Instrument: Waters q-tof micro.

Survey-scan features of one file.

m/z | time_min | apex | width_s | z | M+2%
796.738 | 8.01 | 7.7e4 | 2 | 1 | 17
895.715 | 8.01 | 2.3e4 | 9 | - | -
801.693 | 8.01 | 1.4e4 | 2 | 1 | 16
896.718 | 8.02 | 1.5e4 | 8 | - | -
900.800 | 8.04 | 1.3e5 | 7 | 1 | -
941.827 | 8.04 | 1.7e4 | 7 | 1 | 25
905.757 | 8.05 | 3.2e4 | 7 | 1 | 26
921.730 | 8.05 | 2.0e4 | 7 | 1 | -
924.801 | 8.07 | 1.9e4 | 3 | - | -
369.352 | 8.07 | 5.9e4 | 8 | 1 | 4
952.833 | 8.08 | 6.7e4 | 7 | 1 | -
718.650 | 8.08 | 2.8e4 | 2 | 1 | 17
957.789 | 8.08 | 1.8e4 | 7 | 1 | 27
926.817 | 8.09 | 1.2e5 | 4 | 1 | -
947.746 | 8.09 | 2.4e4 | 4 | 1 | -
967.843 | 8.09 | 1.7e4 | 4 | 1 | -
931.773 | 8.10 | 3.6e4 | 4 | 1 | -
888.801 | 8.10 | 2.7e4 | 6 | - | -
867.742 | 8.10 | 1.2e4 | 4 | 1 | 21
862.787 | 8.11 | 4.8e4 | 4 | 1 | 27
978.848 | 8.12 | 2.2e4 | 7 | 1 | 45
836.771 | 8.13 | 3.5e4 | 2 | 1 | 21
1038.883 | 8.13 | 1.7e4 | 3 | 1 | 29
1012.868 | 8.14 | 2.8e4 | 3 | 1 | 24
810.755 | 8.15 | 1.2e4 | 3 | 1 | 20
914.816 | 8.19 | 1.5e4 | 6 | - | -
923.747 | 8.21 | 2.9e4 | 5 | - | -
908.777 | 8.21 | 2.7e4 | 7 | 1 | -
943.844 | 8.21 | 3.0e4 | 5 | 1 | 23
907.773 | 8.22 | 4.2e4 | 7 | - | -
924.750 | 8.22 | 1.8e4 | 5 | - | -
902.817 | 8.23 | 3.0e5 | 5 | 1 | 33
881.758 | 8.23 | 8.4e4 | 6 | 1 | 20
897.732 | 8.23 | 4.7e4 | 4 | 1 | 27
876.802 | 8.23 | 7.7e5 | 3 | 1 | 22
917.829 | 8.23 | 5.6e4 | 4 | 1 | 22
930.843 | 8.23 | 3.2e4 | 6 | - | -
884.802 | 8.25 | 1.2e4 | 3 | 1 | 21
850.787 | 8.25 | 6.8e5 | 3 | 1 | 18
891.814 | 8.25 | 4.5e4 | 4 | 1 | 21
871.717 | 8.25 | 3.4e4 | 3 | 1 | 23
855.742 | 8.26 | 7.2e4 | 4 | 1 | 19
824.771 | 8.27 | 2.7e5 | 2 | 1 | 17
829.727 | 8.28 | 4.4e4 | 2 | 1 | 16
845.702 | 8.28 | 1.4e4 | 3 | 1 | 21
866.802 | 8.28 | 1.2e4 | 3 | 1 | 12
956.858 | 8.30 | 1.4e4 | 8 | - | -
668.635 | 8.30 | 1.3e4 | 3 | 1 | -
369.353 | 8.30 | 1.3e5 | 3 | 1 | 5
928.834 | 8.31 | 8.4e4 | 8 | 1 | -
933.791 | 8.31 | 1.7e4 | 8 | 1 | -
980.866 | 8.32 | 2.1e4 | 6 | 1 | 36
916.834 | 8.33 | 1.9e4 | 5 | - | -
954.850 | 8.33 | 4.6e4 | 6 | 1 | -
959.807 | 8.33 | 1.4e4 | 5 | 1 | -
839.778 | 8.34 | 1.2e4 | 2 | - | -
890.819 | 8.34 | 4.1e4 | 4 | - | -
895.775 | 8.34 | 1.4e4 | 4 | 1 | -
864.803 | 8.37 | 3.5e4 | 5 | 1 | -
838.787 | 8.39 | 1.3e4 | 3 | 1 | 20
936.810 | 8.43 | 1.4e4 | 4 | 1 | -
951.779 | 8.44 | 1.6e4 | 4 | 1 | 31
906.845 | 8.44 | 3.4e4 | 2 | - | -
935.805 | 8.45 | 2.1e4 | 4 | - | -
930.851 | 8.45 | 7.0e4 | 5 | 1 | 47
909.790 | 8.47 | 4.9e4 | 4 | 1 | 21
925.764 | 8.47 | 3.4e4 | 4 | 1 | 26
945.862 | 8.47 | 3.1e4 | 4 | 1 | 24
904.835 | 8.47 | 2.6e5 | 3 | 1 | 26
956.867 | 8.47 | 2.2e4 | 8 | 1 | 44
899.749 | 8.48 | 3.8e4 | 4 | 1 | 25
907.849 | 8.48 | 2.1e4 | 4 | 1 | -
878.819 | 8.49 | 3.8e5 | 3 | 1 | 20
883.775 | 8.49 | 5.6e4 | 3 | 1 | 21
982.882 | 8.49 | 1.2e4 | 7 | - | -
919.846 | 8.49 | 3.9e4 | 3 | 1 | 23
852.804 | 8.51 | 2.1e5 | 2 | 1 | 18
857.760 | 8.51 | 3.8e4 | 2 | 1 | 16
893.831 | 8.51 | 2.1e4 | 3 | 1 | 22
873.734 | 8.52 | 2.5e4 | 2 | 1 | 26
862.824 | 8.56 | 1.7e4 | 3 | 1 | -
867.785 | 8.56 | 1.3e4 | 4 | 1 | 15
918.850 | 8.57 | 1.3e4 | 3 | - | -
563.540 | 8.57 | 1.4e4 | 3 | - | -
836.808 | 8.58 | 3.0e4 | 3 | 1 | -
841.763 | 8.58 | 2.5e4 | 3 | 1 | 18
892.836 | 8.59 | 1.5e4 | 4 | - | -
369.352 | 8.60 | 2.3e4 | 4 | - | -
537.525 | 8.61 | 2.0e4 | 2 | 1 | 7
810.792 | 8.61 | 1.6e4 | 2 | 1 | 18
815.748 | 8.61 | 1.9e4 | 2 | 1 | 14
958.881 | 8.66 | 2.1e4 | 5 | - | -
959.883 | 8.67 | 1.7e4 | 5 | 1 | 20
932.866 | 8.67 | 4.6e4 | 3 | 1 | -
953.794 | 8.67 | 1.5e4 | 3 | 1 | 29
937.821 | 8.68 | 1.6e4 | 3 | - | -
934.873 | 8.69 | 1.3e4 | 4 | 1 | -
911.805 | 8.70 | 2.1e4 | 3 | 1 | 22
927.779 | 8.70 | 1.8e4 | 3 | 1 | 31
906.849 | 8.71 | 6.4e4 | 3 | 1 | 24
880.834 | 8.73 | 6.4e4 | 2 | 1 | 20
885.790 | 8.73 | 2.1e4 | 2 | 1 | 19
901.763 | 8.74 | 1.9e4 | 2 | 1 | 22
864.840 | 8.81 | 1.3e4 | 3 | 1 | 30
869.795 | 8.81 | 1.3e4 | 3 | 1 | -
369.352 | 8.81 | 1.3e4 | 4 | - | -
843.779 | 8.83 | 1.4e4 | 2 | 1 | 18
838.824 | 8.83 | 1.5e4 | 2 | 1 | 20
565.557 | 8.83 | 1.3e4 | 3 | 1 | 8
986.912 | 8.86 | 2.0e4 | 4 | 1 | 38
960.896 | 8.86 | 3.4e4 | 3 | 1 | 26
965.852 | 8.87 | 1.2e4 | 3 | 1 | 25
934.882 | 8.90 | 1.9e4 | 4 | 1 | 24
1014.943 | 9.04 | 1.7e4 | 3 | 1 | 33
988.928 | 9.05 | 3.3e4 | 3 | 1 | 30
369.352 | 9.05 | 2.7e4 | 3 | 1 | 5
856.791 | 9.05 | 1.6e4 | 2 | 1 | 21
882.807 | 9.07 | 2.0e4 | 3 | 1 | 23
962.913 | 9.08 | 2.1e4 | 4 | 1 | 28
955.867 | 9.20 | 1.7e4 | 3 | 1 | 28
950.911 | 9.20 | 6.6e4 | 2 | 1 | 24
971.840 | 9.20 | 1.5e4 | 3 | 1 | 29
1042.975 | 9.21 | 1.2e4 | 4 | 1 | -
1016.959 | 9.24 | 2.3e4 | 4 | 1 | -
884.823 | 9.24 | 4.2e4 | 2 | 1 | 23
369.352 | 9.25 | 3.9e4 | 3 | 1 | 4
910.839 | 9.26 | 2.9e4 | 3 | 1 | 30
990.943 | 9.26 | 2.6e4 | 3 | 1 | -
964.927 | 9.28 | 1.3e4 | 2 | 1 | 21
1097.021 | 9.38 | 1.2e4 | 4 | 1 | 37
1071.005 | 9.38 | 1.8e4 | 3 | 1 | -
1044.989 | 9.39 | 2.4e4 | 3 | 1 | 29
1018.974 | 9.42 | 1.5e4 | 3 | 1 | 32
912.853 | 9.43 | 3.2e4 | 2 | 1 | 25
369.352 | 9.43 | 2.8e4 | 3 | 1 | 5
886.837 | 9.43 | 1.7e4 | 2 | 1 | 26
938.869 | 9.44 | 1.2e4 | 3 | 1 | 35
1099.037 | 9.53 | 2.4e4 | 3 | 1 | 36
1073.020 | 9.54 | 3.3e4 | 3 | 1 | 33
1047.006 | 9.56 | 1.6e4 | 3 | 1 | 28
369.352 | 9.61 | 2.2e4 | 3 | 1 | 3
1127.068 | 9.68 | 1.5e4 | 3 | 1 | 44
1101.054 | 9.68 | 2.5e4 | 3 | 1 | 34
1075.038 | 9.70 | 1.3e4 | 2 | 1 | -
369.352 | 9.79 | 2.5e4 | 3 | 1 | 5
369.353 | 9.94 | 1.2e4 | 2 | 1 | 5
